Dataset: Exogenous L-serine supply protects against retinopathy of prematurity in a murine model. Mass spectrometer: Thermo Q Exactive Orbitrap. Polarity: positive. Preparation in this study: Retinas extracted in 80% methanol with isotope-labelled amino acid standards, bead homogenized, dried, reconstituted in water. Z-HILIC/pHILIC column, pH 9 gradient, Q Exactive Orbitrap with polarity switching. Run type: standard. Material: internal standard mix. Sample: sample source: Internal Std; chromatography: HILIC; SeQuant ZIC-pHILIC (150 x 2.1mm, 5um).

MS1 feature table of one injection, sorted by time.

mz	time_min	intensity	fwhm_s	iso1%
161.099	3.31	2.5e4	11	-
151.965	3.31	1.6e4	9	-
192.887	3.34	5.1e4	24	-
236.915	3.34	4.4e4	24	-
194.885	3.34	4.3e4	24	-
99.081	3.34	3.5e4	11	-
158.117	3.34	3.1e4	16	-
219.898	3.34	2.5e4	21	-
210.898	3.34	1.7e4	20	-
131.106	3.34	1.7e4	8	-
233.979	3.34	7.0e3	12	-
144.949	3.36	5.5e4	11	-
237.169	3.36	4.2e4	5	-
147.055	3.36	4.0e4	7	-
151.122	3.36	3.6e4	14	-
325.221	3.36	3.3e4	7	-
398.274	3.36	2.8e4	5	-
87.044	3.36	2.8e4	20	-
221.896	3.36	2.3e4	22	-
221.110	3.36	1.8e4	12	-
284.330	3.36	1.8e4	13	-
187.143	3.36	1.6e4	13	-
213.148	3.36	1.5e4	8	-
140.070	3.36	1.3e4	9	-
209.116	3.36	1.2e4	11	-
225.110	3.36	1.2e4	15	-
211.143	3.36	1.1e4	9	-
137.132	3.36	1.1e4	12	-
152.106	3.36	1.0e4	22	-
234.911	3.36	9.1e3	17	-
303.920	3.38	5.9e4	5	-
180.174	3.38	5.5e4	4	-
198.184	3.38	5.4e4	5	-
212.164	3.38	5.4e4	7	-
210.169	3.38	4.4e4	5	-
195.937	3.38	3.7e4	4	-
185.117	3.38	3.6e4	13	-
90.018	3.38	3.4e4	8	-
166.024	3.38	3.2e4	12	-
167.018	3.38	2.5e4	9	-
197.116	3.38	2.5e4	7	-
402.107	3.38	2.5e4	5	-
267.034	3.38	2.5e4	32	-
107.086	3.38	2.4e4	30	-
121.101	3.38	2.4e4	28	-
190.057	3.38	2.4e4	17	-
159.112	3.38	2.3e4	19	-
305.918	3.38	2.0e4	7	-
195.087	3.38	2.0e4	5	-
124.112	3.38	1.9e4	12	-
163.148	3.38	1.9e4	8	-
230.139	3.38	1.8e4	9	-
215.127	3.38	1.7e4	8	-
194.117	3.38	1.7e4	30	-
229.143	3.38	1.6e4	17	-
187.003	3.38	1.6e4	25	-
141.091	3.38	1.6e4	16	-
195.101	3.38	1.6e4	12	-
201.111	3.38	1.5e4	9	-
520.330	3.38	1.5e4	7	-
85.065	3.38	1.5e4	17	-
69.034	3.38	1.4e4	9	-
94.065	3.38	1.4e4	40	-
227.127	3.38	1.3e4	11	-
227.163	3.38	1.3e4	12	-
169.085	3.38	1.2e4	24	-
213.111	3.38	1.2e4	9	-
131.085	3.38	1.1e4	18	-
168.101	3.38	1.0e4	26	-
118.032	3.38	1.0e4	9	-
136.075	3.38	1.0e4	25	-
242.283	3.38	1.0e4	5	-
200.127	3.38	1.0e4	42	-
249.147	3.38	9.4e3	12	-
172.169	3.38	9.0e3	13	-
163.111	3.38	8.7e3	9	-
191.073	3.38	8.6e3	8	-
131.070	3.38	8.6e3	12	-
218.211	3.40	4.1e4	9	-
117.105	3.40	3.3e4	11	-
387.192	3.40	3.1e4	5	-
138.004	3.40	3.0e4	7	-
230.174	3.40	2.3e4	5	-
267.179	3.40	2.2e4	13	-
180.101	3.40	2.0e4	12	-
353.935	3.40	1.9e4	26	-
476.305	3.40	1.9e4	7	-
564.357	3.40	1.8e4	7	-
125.096	3.40	1.7e4	34	-
224.987	3.40	1.7e4	14	-
316.283	3.40	1.7e4	5	-
200.236	3.40	1.7e4	5	-
324.146	3.40	1.7e4	13	-
255.119	3.40	1.6e4	9	-
331.063	3.40	1.5e4	12	-
127.075	3.40	1.4e4	16	-
214.252	3.40	1.4e4	7	-
169.133	3.40	1.2e4	19	-
231.169	3.40	1.2e4	15	-
222.112	3.40	1.2e4	9	-
